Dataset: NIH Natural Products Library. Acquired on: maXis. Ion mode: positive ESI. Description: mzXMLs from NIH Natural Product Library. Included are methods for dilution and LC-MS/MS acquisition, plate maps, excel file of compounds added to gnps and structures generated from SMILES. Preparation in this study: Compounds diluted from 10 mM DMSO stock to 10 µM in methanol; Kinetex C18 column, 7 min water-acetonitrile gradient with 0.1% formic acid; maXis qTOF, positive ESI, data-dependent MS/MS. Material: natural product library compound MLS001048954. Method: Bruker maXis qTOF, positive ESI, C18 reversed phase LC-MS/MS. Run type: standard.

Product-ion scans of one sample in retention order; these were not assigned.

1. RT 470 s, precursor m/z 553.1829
128.950 -> I=30
160.113 -> I=32
165.051 -> I=41
174.124 -> I=33
183.061 -> I=28
192.944 -> I=29
195.064 -> I=33
201.078 -> I=39
227.995 -> I=31
263.913 -> I=40
301.129 -> I=27
313.173 -> I=30
335.033 -> I=35
388.227 -> I=26
438.218 -> I=30
439.222 -> I=33
450.426 -> I=29
512.281 -> I=28
550.319 -> I=27
550.630 -> I=84
551.360 -> I=100
551.622 -> I=100

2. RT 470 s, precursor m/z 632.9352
96.082 -> I=40
135.002 -> I=36
158.963 -> I=72
182.912 -> I=46
184.888 -> I=44
226.945 -> I=40
284.021 -> I=50
287.001 -> I=42
293.146 -> I=39
295.143 -> I=37
302.059 -> I=38
305.149 -> I=54
312.793 -> I=36
331.274 -> I=49
333.196 -> I=49
371.179 -> I=41
464.807 -> I=44
576.016 -> I=39
597.391 -> I=40
597.902 -> I=57
623.133 -> I=37
631.403 -> I=100

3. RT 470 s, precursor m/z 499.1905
158.963 -> I=86
184.895 -> I=49
184.905 -> I=60
195.097 -> I=55
212.009 -> I=45
215.893 -> I=29
258.084 -> I=42
261.140 -> I=64
262.857 -> I=59
263.183 -> I=40
352.113 -> I=51
369.206 -> I=100
391.225 -> I=60
443.479 -> I=55
455.339 -> I=40
459.288 -> I=51
459.352 -> I=44
460.321 -> I=30
475.236 -> I=51
496.836 -> I=31
497.324 -> I=67
497.435 -> I=47

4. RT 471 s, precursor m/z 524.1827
135.120 -> I=83
162.905 -> I=58
177.176 -> I=71
184.885 -> I=100
185.891 -> I=47
218.115 -> I=47
227.196 -> I=51
243.933 -> I=59
252.876 -> I=61
270.318 -> I=51
277.127 -> I=80
282.781 -> I=41
283.253 -> I=66
283.274 -> I=68
298.359 -> I=66
337.336 -> I=73
371.183 -> I=61
392.217 -> I=68
420.167 -> I=68
453.235 -> I=66
493.147 -> I=66
522.587 -> I=97

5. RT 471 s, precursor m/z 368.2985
128.950 -> I=48
169.080 -> I=17
184.891 -> I=48
187.043 -> I=75
222.009 -> I=48
226.258 -> I=28
261.915 -> I=38
264.110 -> I=43
271.041 -> I=62
277.913 -> I=29
282.283 -> I=100
310.134 -> I=39
321.133 -> I=31

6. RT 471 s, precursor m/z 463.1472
107.966 -> I=98
142.996 -> I=68
174.990 -> I=86
199.091 -> I=46
206.113 -> I=70
212.244 -> I=56
224.883 -> I=60
241.048 -> I=47
249.149 -> I=79
289.044 -> I=51
329.259 -> I=61
337.175 -> I=68
342.098 -> I=77
351.166 -> I=100
352.202 -> I=77
368.661 -> I=79
406.299 -> I=58
417.910 -> I=58
424.331 -> I=74
445.216 -> I=51
445.283 -> I=91
460.321 -> I=89

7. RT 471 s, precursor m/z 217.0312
146.078 -> I=96
160.118 -> I=73
160.862 -> I=16
171.089 -> I=63
172.113 -> I=80
174.077 -> I=100
199.116 -> I=65

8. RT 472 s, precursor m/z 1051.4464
158.962 -> I=3
184.885 -> I=4
226.953 -> I=5
254.874 -> I=3
270.972 -> I=3
293.316 -> I=3
329.089 -> I=3
329.252 -> I=3
400.785 -> I=3
451.516 -> I=3
469.940 -> I=3
495.798 -> I=3
505.958 -> I=3
536.697 -> I=3
537.094 -> I=3
537.393 -> I=100
538.326 -> I=4
538.395 -> I=38
539.395 -> I=18
540.403 -> I=5
646.343 -> I=3
671.400 -> I=4

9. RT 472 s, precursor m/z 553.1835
107.968 -> I=32
122.103 -> I=34
161.995 -> I=36
183.066 -> I=27
185.070 -> I=28
235.130 -> I=33
244.839 -> I=33
256.236 -> I=27
274.110 -> I=30
276.829 -> I=30
284.253 -> I=32
298.345 -> I=29
299.358 -> I=32
329.198 -> I=27
345.985 -> I=30
352.176 -> I=36
405.208 -> I=30
516.312 -> I=36
517.746 -> I=27
550.625 -> I=100
551.345 -> I=89
551.627 -> I=29

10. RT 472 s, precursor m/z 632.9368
133.087 -> I=59
155.967 -> I=53
158.965 -> I=90
184.885 -> I=56
207.054 -> I=53
207.077 -> I=61
224.084 -> I=52
226.951 -> I=70
248.123 -> I=100
249.152 -> I=63
251.148 -> I=52
283.036 -> I=51
284.085 -> I=51
287.203 -> I=51
293.168 -> I=86
294.183 -> I=57
359.875 -> I=70
429.277 -> I=61
464.301 -> I=63
491.361 -> I=56
520.267 -> I=56
599.392 -> I=53

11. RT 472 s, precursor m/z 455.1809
107.964 -> I=61
125.933 -> I=80
184.888 -> I=48
185.880 -> I=84
186.151 -> I=86
269.317 -> I=89
313.279 -> I=39
320.688 -> I=84
353.788 -> I=36
371.156 -> I=57
391.240 -> I=100
408.408 -> I=54
409.313 -> I=70
413.208 -> I=48
413.253 -> I=45
413.843 -> I=21
450.067 -> I=41
453.328 -> I=43

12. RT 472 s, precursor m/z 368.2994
184.886 -> I=100
186.896 -> I=57
190.033 -> I=59
259.230 -> I=57
274.717 -> I=28
322.029 -> I=9
324.323 -> I=64
325.320 -> I=60
339.383 -> I=48
361.341 -> I=55

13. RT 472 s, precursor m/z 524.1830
129.985 -> I=49
130.160 -> I=47
135.074 -> I=53
165.048 -> I=53
184.886 -> I=100
189.017 -> I=51
199.093 -> I=44
229.099 -> I=46
252.870 -> I=46
256.064 -> I=54
262.115 -> I=49
265.970 -> I=51
284.269 -> I=60
284.820 -> I=47
361.216 -> I=44
482.271 -> I=47
489.305 -> I=58
515.064 -> I=59
520.831 -> I=64
521.309 -> I=99
521.337 -> I=65
522.280 -> I=48

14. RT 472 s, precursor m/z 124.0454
106.064 -> I=11
107.075 -> I=100
108.079 -> I=24
121.089 -> I=32

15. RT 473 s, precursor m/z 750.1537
315.060 -> I=6
331.149 -> I=3
333.065 -> I=3
505.201 -> I=5
631.423 -> I=3
652.678 -> I=4
653.316 -> I=6
654.316 -> I=3
693.345 -> I=23
694.354 -> I=9
695.348 -> I=11
696.351 -> I=4
709.380 -> I=100
710.381 -> I=47
711.379 -> I=49
712.380 -> I=21
713.380 -> I=4

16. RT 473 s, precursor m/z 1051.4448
129.987 -> I=8
158.962 -> I=9
253.874 -> I=8
265.957 -> I=7
301.108 -> I=8
350.192 -> I=9
357.876 -> I=7
371.164 -> I=7
390.977 -> I=7
401.172 -> I=9
438.397 -> I=7
480.418 -> I=7
535.469 -> I=10
537.302 -> I=12
537.393 -> I=100
538.317 -> I=10
538.397 -> I=37
539.392 -> I=14
540.420 -> I=7
577.441 -> I=7
582.786 -> I=7
604.152 -> I=7

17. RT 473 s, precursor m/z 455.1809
126.058 -> I=53
145.081 -> I=68
148.110 -> I=70
164.934 -> I=60
172.116 -> I=72
173.175 -> I=51
184.891 -> I=60
185.883 -> I=96
235.063 -> I=87
285.183 -> I=64
330.105 -> I=64
371.149 -> I=62
387.243 -> I=100
390.131 -> I=62
415.274 -> I=70
434.327 -> I=55
453.324 -> I=66

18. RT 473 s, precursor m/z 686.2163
173.075 -> I=68
174.080 -> I=66
197.986 -> I=54
218.915 -> I=51
224.934 -> I=49
226.953 -> I=46
255.227 -> I=53
271.149 -> I=53
282.952 -> I=49
407.258 -> I=53
409.297 -> I=53
431.155 -> I=51
499.339 -> I=49
537.292 -> I=72
568.423 -> I=55
621.539 -> I=65
650.417 -> I=51
650.925 -> I=50
651.438 -> I=62
683.409 -> I=100
683.490 -> I=50
684.297 -> I=50

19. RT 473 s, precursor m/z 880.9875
116.053 -> I=14
128.140 -> I=14
135.889 -> I=13
158.971 -> I=12
172.114 -> I=48
173.124 -> I=11
208.926 -> I=10
217.108 -> I=10
218.115 -> I=11
257.930 -> I=10
270.024 -> I=10
367.416 -> I=11
371.145 -> I=10
432.321 -> I=10
471.107 -> I=100
472.107 -> I=41
473.102 -> I=52
473.285 -> I=10
475.098 -> I=11
476.109 -> I=16
521.771 -> I=10
615.841 -> I=14

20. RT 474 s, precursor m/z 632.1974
149.881 -> I=72
158.962 -> I=70
169.041 -> I=46
199.138 -> I=51
207.140 -> I=49
226.946 -> I=97
239.090 -> I=49
239.133 -> I=46
266.138 -> I=100
269.320 -> I=51
296.300 -> I=52
312.370 -> I=53
377.301 -> I=60
454.783 -> I=49
477.306 -> I=92
545.409 -> I=91
563.385 -> I=53
564.879 -> I=60
591.340 -> I=49
597.386 -> I=48
598.802 -> I=49
628.889 -> I=57

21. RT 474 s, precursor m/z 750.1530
269.097 -> I=4
387.202 -> I=3
441.277 -> I=5
447.151 -> I=3
487.177 -> I=6
631.416 -> I=5
653.308 -> I=4
654.317 -> I=3
693.346 -> I=16
694.360 -> I=8
695.339 -> I=8
696.347 -> I=5
709.377 -> I=100
710.382 -> I=43
711.380 -> I=49
712.380 -> I=14

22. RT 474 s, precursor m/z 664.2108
152.057 -> I=52
156.955 -> I=67
166.083 -> I=56
170.088 -> I=67
175.042 -> I=53
226.953 -> I=100
240.912 -> I=53
287.948 -> I=54
311.832 -> I=52
320.855 -> I=58
333.181 -> I=79
345.833 -> I=51
378.155 -> I=60
381.297 -> I=62
420.138 -> I=59
434.666 -> I=58
452.015 -> I=58
474.125 -> I=74
628.390 -> I=52
662.399 -> I=58
662.447 -> I=85
662.496 -> I=86

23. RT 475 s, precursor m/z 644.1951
119.000 -> I=11
121.013 -> I=17
137.008 -> I=27
171.103 -> I=12
175.079 -> I=11
200.153 -> I=12
207.136 -> I=13
219.118 -> I=11
234.156 -> I=18
235.129 -> I=11
246.149 -> I=15
256.134 -> I=16
262.148 -> I=11
274.145 -> I=13
281.160 -> I=14
320.148 -> I=37
327.221 -> I=11
477.322 -> I=11
534.314 -> I=11
584.381 -> I=16
585.391 -> I=20
642.422 -> I=100

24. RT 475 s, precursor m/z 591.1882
129.985 -> I=37
181.947 -> I=34
184.983 -> I=38
214.999 -> I=39
243.116 -> I=43
252.866 -> I=47
286.815 -> I=39
287.027 -> I=51
306.896 -> I=39
329.190 -> I=36
342.672 -> I=43
356.894 -> I=46
367.139 -> I=33
474.316 -> I=40
479.263 -> I=100
480.282 -> I=47
481.259 -> I=40
533.386 -> I=50
551.327 -> I=45
555.884 -> I=37
588.835 -> I=41
589.415 -> I=37

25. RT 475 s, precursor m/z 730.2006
121.106 -> I=19
122.074 -> I=17
155.093 -> I=18
156.099 -> I=17
189.049 -> I=19
245.150 -> I=20
277.137 -> I=17
293.906 -> I=17
300.159 -> I=25
346.164 -> I=23
352.108 -> I=16
487.971 -> I=18
512.226 -> I=17
610.390 -> I=19
664.950 -> I=20
671.459 -> I=22
686.419 -> I=20
687.427 -> I=21
694.449 -> I=17
727.508 -> I=50
727.999 -> I=100
728.500 -> I=74

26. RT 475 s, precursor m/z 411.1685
136.110 -> I=72
137.075 -> I=60
148.937 -> I=63
149.134 -> I=100
153.006 -> I=63
171.008 -> I=21
178.942 -> I=35
216.961 -> I=46
223.158 -> I=74
248.986 -> I=54
258.026 -> I=54
293.957 -> I=67
345.248 -> I=35
369.226 -> I=86
371.167 -> I=39
391.295 -> I=70
392.434 -> I=18

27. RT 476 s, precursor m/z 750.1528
209.125 -> I=3
315.061 -> I=5
489.172 -> I=4
521.227 -> I=5
693.350 -> I=28
694.354 -> I=7
695.350 -> I=13
696.354 -> I=4
709.378 -> I=100
710.381 -> I=35
711.382 -> I=41
712.380 -> I=18

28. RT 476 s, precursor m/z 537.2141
107.982 -> I=84
109.100 -> I=58
127.034 -> I=51
147.116 -> I=66
172.072 -> I=63
181.123 -> I=52
184.882 -> I=61
189.096 -> I=75
190.055 -> I=87
197.969 -> I=69
265.959 -> I=67
267.804 -> I=76
276.124 -> I=55
291.795 -> I=81
318.823 -> I=73
369.201 -> I=100
436.378 -> I=58
496.295 -> I=78
525.538 -> I=54
534.315 -> I=63
535.315 -> I=58
535.352 -> I=70

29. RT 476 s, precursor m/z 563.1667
105.066 -> I=24
133.067 -> I=48
151.076 -> I=44
161.062 -> I=18
179.072 -> I=80
181.123 -> I=15
197.082 -> I=100
200.103 -> I=18
207.060 -> I=15
216.924 -> I=15
219.062 -> I=16
310.204 -> I=22
310.323 -> I=18
371.156 -> I=16
391.218 -> I=43
448.269 -> I=23
451.223 -> I=38
503.332 -> I=24
504.337 -> I=19
536.540 -> I=17
560.391 -> I=85
561.392 -> I=55

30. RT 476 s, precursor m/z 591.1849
101.043 -> I=26
107.966 -> I=22
150.030 -> I=24
194.917 -> I=23
243.145 -> I=37
267.117 -> I=22
272.150 -> I=22
282.280 -> I=26
283.294 -> I=23
299.240 -> I=26
321.241 -> I=31
354.724 -> I=24
367.135 -> I=25
461.263 -> I=34
465.215 -> I=25
479.264 -> I=100
546.375 -> I=22
553.392 -> I=25
555.374 -> I=30
560.277 -> I=23
588.553 -> I=24
589.412 -> I=41

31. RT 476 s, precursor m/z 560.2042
122.101 -> I=20
127.077 -> I=22
133.064 -> I=38
148.052 -> I=21
151.078 -> I=25
153.087 -> I=21
179.071 -> I=51
180.091 -> I=23
181.119 -> I=26
193.119 -> I=22
197.079 -> I=79
236.131 -> I=26
257.093 -> I=24
337.135 -> I=21
339.109 -> I=32
391.196 -> I=24
446.246 -> I=48
448.267 -> I=52
500.371 -> I=31
503.332 -> I=46
558.378 -> I=100
558.430 -> I=25

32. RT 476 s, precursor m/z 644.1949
137.007 -> I=16
147.080 -> I=13
158.963 -> I=11
180.102 -> I=9
207.106 -> I=8
228.144 -> I=11
234.144 -> I=13
244.167 -> I=9
246.146 -> I=8
262.146 -> I=12
278.140 -> I=9
280.154 -> I=12
292.146 -> I=11
391.214 -> I=9
445.260 -> I=11
472.258 -> I=11
534.299 -> I=9
584.295 -> I=8
584.385 -> I=11
585.409 -> I=19
642.280 -> I=8
642.422 -> I=100

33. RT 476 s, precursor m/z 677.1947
130.003 -> I=41
135.009 -> I=42
233.084 -> I=39
239.959 -> I=47
251.129 -> I=36
388.852 -> I=47
393.153 -> I=35
491.297 -> I=39
494.935 -> I=40
505.279 -> I=49
537.426 -> I=42
562.318 -> I=39
565.288 -> I=41
566.300 -> I=38
576.298 -> I=39
617.398 -> I=83
642.417 -> I=100
642.922 -> I=83
643.431 -> I=73
643.927 -> I=75
663.461 -> I=39
675.476 -> I=60

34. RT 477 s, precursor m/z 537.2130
135.120 -> I=51
151.072 -> I=54
153.087 -> I=57
163.104 -> I=49
165.932 -> I=75
167.013 -> I=74
168.100 -> I=55
179.078 -> I=70
182.138 -> I=59
184.888 -> I=100
221.056 -> I=91
236.117 -> I=75
248.126 -> I=54
276.117 -> I=62
282.310 -> I=90
314.118 -> I=64
325.805 -> I=61
355.223 -> I=75
369.215 -> I=67
390.178 -> I=59
393.677 -> I=58
411.216 -> I=67

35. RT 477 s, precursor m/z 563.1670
149.185 -> I=23
151.072 -> I=45
153.095 -> I=40
158.965 -> I=57
179.073 -> I=44
197.083 -> I=100
203.090 -> I=31
207.134 -> I=22
236.130 -> I=84
239.090 -> I=28
388.231 -> I=37
393.227 -> I=26
448.260 -> I=59
451.224 -> I=32
479.241 -> I=22
500.384 -> I=30
501.367 -> I=29
503.336 -> I=72
504.314 -> I=30
560.388 -> I=52
561.388 -> I=74
561.395 -> I=81

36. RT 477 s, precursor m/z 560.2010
109.064 -> I=17
151.075 -> I=19
179.070 -> I=29
181.124 -> I=14
182.129 -> I=20
197.082 -> I=19
235.121 -> I=15
236.130 -> I=15
257.107 -> I=12
276.119 -> I=13
281.291 -> I=15
331.189 -> I=13
337.149 -> I=15
385.311 -> I=12
388.258 -> I=17
391.215 -> I=22
446.253 -> I=69
447.257 -> I=19
448.264 -> I=24
449.266 -> I=23
451.223 -> I=15
558.377 -> I=100

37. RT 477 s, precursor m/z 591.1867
107.970 -> I=44
114.025 -> I=38
184.891 -> I=38
204.027 -> I=37
232.088 -> I=38
259.041 -> I=52
291.265 -> I=34
329.230 -> I=38
350.125 -> I=36
367.122 -> I=100
368.126 -> I=42
400.307 -> I=44
414.269 -> I=37
461.275 -> I=37
462.322 -> I=36
478.344 -> I=35
479.260 -> I=62
480.275 -> I=55
555.364 -> I=46
587.443 -> I=39
588.860 -> I=37
589.429 -> I=99

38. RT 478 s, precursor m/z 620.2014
121.072 -> I=85
136.080 -> I=70
150.044 -> I=61
153.058 -> I=66
184.888 -> I=58
221.112 -> I=57
271.143 -> I=63
292.162 -> I=58
307.204 -> I=64
309.129 -> I=66
329.259 -> I=73
441.294 -> I=61
502.048 -> I=61
531.367 -> I=70
584.382 -> I=73
588.889 -> I=57
591.355 -> I=57
617.426 -> I=60
617.458 -> I=100
618.370 -> I=57
618.511 -> I=63
618.690 -> I=67

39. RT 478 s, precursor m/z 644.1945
121.015 -> I=19
137.011 -> I=20
188.146 -> I=17
189.132 -> I=17
190.154 -> I=17
207.133 -> I=21
216.141 -> I=28
234.148 -> I=47
242.115 -> I=18
262.142 -> I=53
280.153 -> I=25
281.140 -> I=21
284.259 -> I=18
362.149 -> I=21
373.288 -> I=16
414.260 -> I=31
472.267 -> I=15
474.292 -> I=52
477.316 -> I=25
584.399 -> I=19
586.411 -> I=36
642.422 -> I=100

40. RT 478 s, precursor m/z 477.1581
121.106 -> I=6
121.905 -> I=6
152.930 -> I=6
153.054 -> I=100
154.060 -> I=17
171.066 -> I=17
172.113 -> I=10
173.121 -> I=8
179.113 -> I=5
193.049 -> I=5
195.251 -> I=5
253.066 -> I=25
254.080 -> I=5
283.197 -> I=6
305.147 -> I=6
324.954 -> I=6
365.191 -> I=63
366.196 -> I=7
367.217 -> I=5
417.293 -> I=8
475.308 -> I=6
475.335 -> I=12

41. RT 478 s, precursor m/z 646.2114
188.142 -> I=22
189.127 -> I=37
190.156 -> I=18
207.145 -> I=19
216.098 -> I=18
216.138 -> I=46
217.129 -> I=18
223.097 -> I=54
232.135 -> I=22
234.147 -> I=24
244.132 -> I=34
262.145 -> I=62
280.156 -> I=33
283.108 -> I=19
284.143 -> I=34
362.156 -> I=35
414.255 -> I=21
474.282 -> I=47
526.385 -> I=17
586.408 -> I=100
587.411 -> I=22
644.414 -> I=35

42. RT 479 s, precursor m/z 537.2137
105.071 -> I=59
122.096 -> I=100
150.122 -> I=66
162.124 -> I=77
175.100 -> I=72
182.904 -> I=62
195.092 -> I=61
209.136 -> I=62
228.997 -> I=62
234.118 -> I=67
236.137 -> I=59
254.139 -> I=75
266.242 -> I=69
277.130 -> I=74
284.813 -> I=79
290.117 -> I=77
329.248 -> I=61
334.800 -> I=61
341.255 -> I=62
371.244 -> I=71
509.334 -> I=93
534.828 -> I=74

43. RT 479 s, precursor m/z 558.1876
163.112 -> I=41
180.149 -> I=30
181.122 -> I=40
190.124 -> I=70
196.914 -> I=40
208.133 -> I=60
218.118 -> I=40
236.131 -> I=60
254.136 -> I=61
255.143 -> I=40
276.123 -> I=32
305.172 -> I=100
335.130 -> I=31
388.244 -> I=86
446.251 -> I=90
447.253 -> I=96
448.271 -> I=64
449.264 -> I=33
500.367 -> I=84
501.371 -> I=47
501.611 -> I=27
555.359 -> I=44

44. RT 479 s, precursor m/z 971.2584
226.946 -> I=13
259.095 -> I=19
352.094 -> I=13
459.211 -> I=15
537.734 -> I=15
703.437 -> I=12
724.913 -> I=12
801.542 -> I=13
858.447 -> I=14
859.452 -> I=40
871.519 -> I=13
896.502 -> I=18
897.514 -> I=89
898.510 -> I=100
899.513 -> I=24
900.526 -> I=12
915.540 -> I=21
916.525 -> I=15
938.573 -> I=12
953.574 -> I=19
967.706 -> I=20
969.661 -> I=18

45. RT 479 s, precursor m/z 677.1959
123.953 -> I=64
135.000 -> I=57
159.072 -> I=53
190.008 -> I=63
194.087 -> I=63
207.100 -> I=85
210.170 -> I=53
233.065 -> I=55
238.143 -> I=63
264.136 -> I=52
321.169 -> I=58
371.148 -> I=52
440.211 -> I=53
490.238 -> I=53
505.279 -> I=66
565.257 -> I=52
565.302 -> I=53
590.432 -> I=55
617.408 -> I=72
618.402 -> I=85
674.451 -> I=58
675.460 -> I=100

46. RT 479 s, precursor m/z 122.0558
106.064 -> I=88
106.086 -> I=10
106.100 -> I=7
107.071 -> I=100
107.920 -> I=16
108.077 -> I=26
118.066 -> I=33

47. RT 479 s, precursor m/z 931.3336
153.053 -> I=16
219.186 -> I=9
232.155 -> I=9
233.120 -> I=15
259.095 -> I=23
277.107 -> I=13
287.095 -> I=12
288.161 -> I=9
305.102 -> I=18
323.108 -> I=12
397.231 -> I=9
477.320 -> I=100
478.322 -> I=28
500.048 -> I=9
501.308 -> I=12
587.363 -> I=9
639.409 -> I=9
761.491 -> I=9
871.627 -> I=12
872.540 -> I=9
928.687 -> I=34
929.678 -> I=12

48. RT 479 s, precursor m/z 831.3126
125.059 -> I=53
140.149 -> I=58
152.109 -> I=52
166.070 -> I=55
172.113 -> I=60
224.973 -> I=55
233.084 -> I=56
281.083 -> I=53
289.125 -> I=53
303.184 -> I=56
329.241 -> I=55
401.195 -> I=52
546.800 -> I=56
590.336 -> I=81
599.396 -> I=56
608.339 -> I=89
616.340 -> I=52
645.355 -> I=51
646.403 -> I=100
699.392 -> I=54
719.470 -> I=78
829.466 -> I=55

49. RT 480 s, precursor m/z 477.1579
97.034 -> I=5
107.047 -> I=8
108.020 -> I=5
115.961 -> I=7
118.143 -> I=6
122.832 -> I=6
125.059 -> I=32
135.046 -> I=21
151.873 -> I=5
152.191 -> I=5
153.055 -> I=100
154.055 -> I=5
155.069 -> I=5
171.065 -> I=10
193.052 -> I=6
253.069 -> I=11
360.324 -> I=5
365.192 -> I=40
366.193 -> I=9
393.215 -> I=5
417.298 -> I=6
475.332 -> I=8

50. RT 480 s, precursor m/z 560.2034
162.130 -> I=18
163.112 -> I=39
179.067 -> I=16
181.145 -> I=14
190.121 -> I=15
191.125 -> I=16
197.079 -> I=100
208.136 -> I=22
219.124 -> I=15
232.137 -> I=18
236.129 -> I=49
254.138 -> I=48
305.172 -> I=31
306.177 -> I=16
388.240 -> I=62
389.246 -> I=52
446.254 -> I=44
448.269 -> I=41
449.283 -> I=28
500.369 -> I=90
501.374 -> I=33
558.371 -> I=47

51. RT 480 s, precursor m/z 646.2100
134.065 -> I=35
188.143 -> I=34
205.087 -> I=33
216.138 -> I=38
234.147 -> I=61
244.129 -> I=39
262.143 -> I=26
280.155 -> I=63
284.150 -> I=46
412.242 -> I=26
414.253 -> I=25
474.276 -> I=77
475.283 -> I=26
533.552 -> I=25
534.292 -> I=36
534.302 -> I=24
586.410 -> I=100
589.380 -> I=24
590.403 -> I=48
643.425 -> I=52
644.412 -> I=64
644.472 -> I=24

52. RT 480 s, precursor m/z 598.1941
142.159 -> I=70
155.029 -> I=69
166.096 -> I=83
204.960 -> I=73
226.949 -> I=59
241.920 -> I=79
243.939 -> I=73
277.143 -> I=63
279.082 -> I=51
319.285 -> I=56
325.115 -> I=70
335.241 -> I=54
340.149 -> I=67
400.116 -> I=53
462.266 -> I=54
493.257 -> I=60
552.319 -> I=61
554.379 -> I=71
563.097 -> I=59
569.690 -> I=63
595.377 -> I=100
596.344 -> I=74

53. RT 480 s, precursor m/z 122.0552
106.068 -> I=100
107.075 -> I=83

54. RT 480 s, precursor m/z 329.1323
213.022 -> I=33
233.111 -> I=33
240.260 -> I=100
327.376 -> I=56

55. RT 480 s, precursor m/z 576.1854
122.097 -> I=40
123.086 -> I=29
127.039 -> I=38
144.081 -> I=39
184.891 -> I=27
269.856 -> I=29
283.170 -> I=31
296.163 -> I=29
305.166 -> I=36
371.171 -> I=29
377.208 -> I=30
418.297 -> I=27
441.227 -> I=27
446.775 -> I=28
534.269 -> I=31
541.368 -> I=33
570.331 -> I=29
573.385 -> I=46
573.445 -> I=100
573.516 -> I=32
574.411 -> I=42
574.448 -> I=31

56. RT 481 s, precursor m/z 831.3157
107.966 -> I=65
153.060 -> I=75
216.144 -> I=65
220.032 -> I=73
264.155 -> I=68
265.075 -> I=71
295.122 -> I=65
361.254 -> I=100
423.834 -> I=65
431.163 -> I=77
465.262 -> I=83
477.223 -> I=71
480.343 -> I=65
490.891 -> I=74
493.213 -> I=90
560.403 -> I=74
626.157 -> I=71
719.437 -> I=87
719.455 -> I=87
757.000 -> I=84
772.560 -> I=94
829.516 -> I=86

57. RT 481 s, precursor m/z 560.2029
107.049 -> I=19
163.115 -> I=15
179.070 -> I=18
190.120 -> I=17
191.126 -> I=12
197.078 -> I=15
206.116 -> I=23
235.113 -> I=11
236.129 -> I=47
237.128 -> I=14
254.138 -> I=43
303.161 -> I=18
305.175 -> I=16
336.143 -> I=11
386.237 -> I=20
388.241 -> I=39
448.264 -> I=34
449.277 -> I=13
500.373 -> I=100
501.376 -> I=30
503.332 -> I=17
558.372 -> I=12

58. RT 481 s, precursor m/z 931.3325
109.129 -> I=4
121.126 -> I=4
125.056 -> I=5
153.055 -> I=22
171.059 -> I=15
248.003 -> I=4
305.101 -> I=6
306.107 -> I=4
323.115 -> I=7
323.144 -> I=4
344.162 -> I=4
365.187 -> I=9
389.254 -> I=4
417.298 -> I=19
464.905 -> I=5
477.316 -> I=100
478.321 -> I=37
479.321 -> I=8
648.342 -> I=4
759.498 -> I=5
928.671 -> I=5
929.686 -> I=8

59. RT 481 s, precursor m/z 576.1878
121.095 -> I=46
123.117 -> I=64
124.088 -> I=43
168.916 -> I=46
184.885 -> I=53
195.250 -> I=41
242.973 -> I=42
301.201 -> I=53
377.208 -> I=48
408.097 -> I=44
409.151 -> I=53
409.179 -> I=42
457.298 -> I=49
479.170 -> I=47
527.313 -> I=43
537.282 -> I=44
546.366 -> I=46
546.422 -> I=56
547.418 -> I=46
573.332 -> I=100
573.364 -> I=71
573.428 -> I=97

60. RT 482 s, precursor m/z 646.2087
122.995 -> I=43
161.074 -> I=40
161.104 -> I=42
177.086 -> I=41
201.131 -> I=46
203.087 -> I=42
216.136 -> I=77
234.147 -> I=70
244.119 -> I=41
263.143 -> I=64
267.214 -> I=48
280.158 -> I=100
392.317 -> I=43
414.268 -> I=41
474.277 -> I=57
484.031 -> I=43
570.497 -> I=43
586.407 -> I=82
589.368 -> I=57
642.477 -> I=50
642.925 -> I=43
644.406 -> I=53

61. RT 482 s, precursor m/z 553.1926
129.045 -> I=23
163.104 -> I=27
166.084 -> I=29
178.128 -> I=23
184.882 -> I=23
197.971 -> I=22
208.136 -> I=28
254.135 -> I=23
287.152 -> I=32
290.935 -> I=26
298.349 -> I=41
313.179 -> I=24
354.075 -> I=23
377.235 -> I=25
391.280 -> I=100
489.291 -> I=23
498.420 -> I=26
536.240 -> I=23
545.943 -> I=24
550.621 -> I=93
551.397 -> I=23
551.629 -> I=50

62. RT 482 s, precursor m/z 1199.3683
123.953 -> I=78
166.915 -> I=100
252.872 -> I=86
265.966 -> I=88
301.177 -> I=88
330.252 -> I=100
339.111 -> I=84
357.127 -> I=80
379.903 -> I=80
407.868 -> I=82
469.892 -> I=98
476.807 -> I=86
498.878 -> I=88
563.346 -> I=100
566.250 -> I=86
615.400 -> I=94
625.389 -> I=86
648.935 -> I=80
660.480 -> I=98
666.565 -> I=88
1127.116 -> I=94
1183.935 -> I=90

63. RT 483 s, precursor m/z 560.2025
161.061 -> I=32
162.128 -> I=24
163.111 -> I=40
190.120 -> I=46
208.131 -> I=35
216.096 -> I=51
218.122 -> I=25
236.130 -> I=83
237.132 -> I=35
274.106 -> I=29
276.122 -> I=33
305.177 -> I=28
336.143 -> I=46
386.227 -> I=25
388.240 -> I=70
446.248 -> I=39
448.260 -> I=71
449.261 -> I=39
500.369 -> I=100
502.374 -> I=24
503.331 -> I=26
558.355 -> I=24
